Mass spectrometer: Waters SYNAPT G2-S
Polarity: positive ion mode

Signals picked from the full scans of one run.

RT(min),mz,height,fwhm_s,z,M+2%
1.05,199.960,1.0e3,20,-,-
1.05,146.027,1.0e3,20,-,-
1.05,115.956,8.5e2,17,-,-
1.05,215.972,8.4e2,48,-,-
1.05,155.950,7.5e2,25,-,-
1.05,299.932,6.7e2,15,-,-
1.05,219.967,5.9e2,24,-,-
1.05,233.028,4.8e2,20,-,-
1.05,129.971,3.8e2,20,-,-
1.05,328.955,3.6e2,15,-,-
1.10,276.567,3.6e3,15,-,-
1.10,165.055,2.9e3,20,-,-
1.10,235.021,2.7e3,15,-,-
1.10,177.033,2.7e3,15,-,-
1.10,147.044,2.6e3,15,-,-
1.10,334.042,2.4e3,15,-,-
1.10,362.008,2.1e3,15,-,-
1.10,245.059,2.1e3,15,-,-
1.10,238.051,2.0e3,15,-,-
1.10,335.043,2.0e3,15,-,-
1.10,182.081,1.8e3,20,-,-
1.10,421.083,1.8e3,15,-,-
1.10,309.094,1.8e3,15,-,-
1.10,209.005,1.7e3,20,-,-
1.10,224.054,1.7e3,20,-,-
1.10,261.054,1.6e3,15,-,-
1.10,233.059,1.6e3,25,-,-
1.10,199.071,1.5e3,15,-,-
1.10,145.966,1.5e3,33,-,-
1.10,265.030,1.4e3,12,-,-
1.10,466.105,1.4e3,20,-,-
1.10,669.077,1.3e3,12,-,-
1.10,211.021,1.3e3,15,-,-
1.10,298.077,1.2e3,20,-,-
1.10,688.049,1.0e3,12,-,-
1.10,267.556,9.7e2,20,-,-
1.10,242.982,9.0e2,20,-,-
1.10,162.022,8.9e2,12,-,-
1.10,173.524,8.9e2,15,-,-
1.10,153.911,8.8e2,28,-,-
1.10,310.090,8.7e2,15,-,-
1.10,317.050,8.5e2,12,-,-
1.10,425.994,8.3e2,15,-,-
1.10,131.951,8.1e2,43,-,-
1.10,340.061,7.0e2,20,-,-
1.10,364.061,6.9e2,20,-,-
1.10,139.956,4.7e2,20,-,-
1.10,691.061,4.5e2,17,-,-
1.10,167.975,3.2e2,43,-,-
1.18,123.055,1.7e3,17,-,-
1.18,651.101,1.3e3,20,-,-
1.18,231.011,9.7e2,28,-,-
1.18,346.033,6.1e2,24,-,-
1.18,290.079,3.6e2,21,-,-
1.24,140.986,4.5e2,32,-,-
1.24,223.943,3.3e2,33,-,-
1.32,184.979,2.1e3,16,-,-
1.32,267.933,2.0e3,16,-,-
1.32,138.971,1.8e3,23,-,-
1.32,162.997,1.5e3,16,-,-
1.32,132.102,1.1e3,16,-,-
1.32,126.971,9.0e2,32,-,-
1.32,337.043,7.6e2,28,-,-
1.32,246.958,5.9e2,13,-,-
1.32,230.980,5.5e2,20,-,-
1.32,277.023,5.4e2,25,-,-
1.32,127.956,5.1e2,36,-,-
1.32,143.950,4.1e2,20,-,-
1.32,171.945,3.8e2,13,-,-
1.32,203.972,3.5e2,25,-,-
1.32,130.007,2.3e2,23,-,-
1.38,157.966,6.4e2,40,-,-
1.38,102.954,3.3e2,32,-,-
1.38,166.959,3.2e2,48,-,-
1.38,110.010,3.1e2,23,-,-
1.38,169.906,3.1e2,56,-,-
1.38,158.997,2.9e2,48,-,-
1.38,197.919,2.2e2,33,-,-
1.46,428.078,1.4e3,12,-,-
1.46,220.118,5.2e2,23,-,-
1.46,149.906,5.2e2,32,-,-
1.46,113.940,5.0e2,65,-,-
1.46,186.073,4.5e2,20,-,-
1.46,226.910,2.5e2,33,-,-
1.46,145.105,2.3e2,28,-,-
1.52,159.027,1.8e3,16,-,-
1.52,306.080,1.6e3,16,-,-
1.52,153.065,1.3e3,16,-,-
1.52,371.604,1.2e3,20,-,-
1.52,135.030,9.9e2,12,-,-
1.52,119.035,6.9e2,15,-,-
1.52,159.066,6.6e2,16,-,-
1.52,227.884,5.0e2,53,-,-
1.52,185.884,4.6e2,23,-,-
1.52,159.957,4.1e2,43,-,-
1.52,265.024,3.0e2,25,-,-
1.52,296.906,2.7e2,25,-,-
1.52,201.865,1.9e2,20,-,-
1.52,108.961,1.9e2,33,-,-
1.52,175.920,1.8e2,28,-,-
1.57,151.922,1.8e3,48,-,-
1.57,220.114,7.3e2,36,-,-
1.57,179.918,6.5e2,40,-,-
1.57,150.915,4.9e2,65,-,-
1.57,197.961,4.3e2,65,-,-
1.57,193.917,4.1e2,48,-,-
1.57,273.888,3.8e2,20,-,-
1.57,214.917,3.7e2,28,-,-
1.57,144.992,2.9e2,45,-,-
1.57,140.962,2.8e2,40,-,-
1.57,169.932,2.7e2,40,-,-
1.57,101.940,2.6e2,32,-,-
1.57,213.889,2.6e2,36,-,-
1.65,250.899,1.4e3,33,1,-
1.65,192.949,1.3e3,77,-,-
1.65,209.928,1.2e3,45,-,-
1.65,181.933,1.2e3,45,-,-
1.65,209.939,5.4e2,57,-,-
1.65,196.913,5.2e2,41,-,-
1.65,134.942,4.5e2,36,-,-
1.65,213.922,4.2e2,52,-,-
1.65,237.936,3.3e2,40,-,-
1.65,156.964,3.2e2,36,-,-
1.65,118.921,2.2e2,28,-,-
1.65,270.902,1.9e2,28,-,-
1.65,243.897,1.5e2,20,-,-
1.71,191.940,2.1e3,302,-,-
1.71,269.911,9.0e2,40,-,-
1.71,222.959,5.0e2,32,-,-
1.71,247.891,3.4e2,25,-,-
1.71,250.954,3.3e2,36,-,-
1.71,307.861,2.8e2,23,-,-
1.71,194.930,2.6e2,25,-,-
1.71,143.001,2.5e2,25,-,-
1.71,279.865,2.4e2,16,-,-
1.71,197.928,2.1e2,33,-,-
1.71,104.107,1.6e2,28,-,-
1.79,194.118,1.7e3,40,-,-
1.79,246.894,4.1e2,23,-,-
1.79,188.938,4.0e2,35,-,-
1.79,243.884,3.9e2,23,-,-
1.79,266.915,3.8e2,25,-,-
1.79,101.965,3.3e2,56,-,-
1.79,193.132,2.6e2,40,-,-
1.85,223.906,5.2e2,33,-,-
1.93,201.073,7.9e2,20,-,-
1.98,339.056,3.0e3,17,-,-
1.98,155.003,1.3e3,15,-,-
1.98,381.078,8.8e2,56,-,-
1.98,219.054,6.1e2,25,-,-
2.04,225.073,3.5e3,12,-,-
2.04,157.084,2.9e3,25,-,-
2.04,179.048,4.2e2,25,-,-
2.04,103.955,4.0e2,53,-,-
2.12,359.130,1.2e3,17,-,-
2.18,239.089,2.9e3,25,-,-
2.18,116.070,8.5e2,17,-,-
2.26,267.120,2.2e3,17,-,-
2.26,114.091,1.1e3,25,-,-
2.32,133.086,3.1e3,37,-,-
2.32,341.120,7.0e2,41,-,-
2.40,333.151,1.6e3,20,-,-
2.40,211.093,1.6e3,20,-,-
2.40,259.115,1.6e3,20,-,-
2.46,177.112,2.9e3,33,-,-
2.46,171.100,1.5e3,20,-,-
2.46,221.139,8.4e2,29,-,-
2.46,220.112,5.0e2,130,-,-
2.46,108.961,5.0e2,134,-,-
2.46,179.991,4.2e2,185,-,-
2.52,207.100,2.3e3,32,-,-
2.52,251.126,1.4e3,24,-,-
2.52,243.884,5.0e2,49,-,-
2.60,123.081,2.9e3,13,-,-
2.60,276.976,4.9e2,24,-,-
2.60,124.087,3.0e2,33,-,-
2.66,682.841,1.5e3,33,-,-
2.66,270.910,4.0e2,25,-,-
2.66,193.931,3.5e2,73,-,-
2.74,357.896,3.0e3,17,-,-
2.74,359.894,2.1e3,17,-,-
2.74,309.936,1.0e3,205,-,-
2.80,271.115,1.7e3,20,-,-
2.80,585.214,7.1e2,25,2,-
2.80,209.945,3.2e2,45,-,-
2.80,166.084,3.0e2,40,-,-
2.80,239.125,2.8e2,32,-,-
2.80,355.073,2.7e2,37,-,-
2.88,574.221,1.1e3,28,2,-
2.88,622.180,7.7e2,12,-,-
2.88,589.689,5.6e2,15,-,-
2.88,582.201,5.2e2,20,-,-
2.88,288.920,4.3e2,56,-,-
2.88,247.894,3.9e2,33,-,-
2.88,291.859,3.7e2,36,-,-
2.88,261.131,2.8e2,65,-,-
2.88,134.943,2.6e2,25,-,-
2.94,667.191,1.7e3,15,-,-
2.94,256.191,1.1e3,20,-,-
2.94,209.117,6.8e2,33,-,-
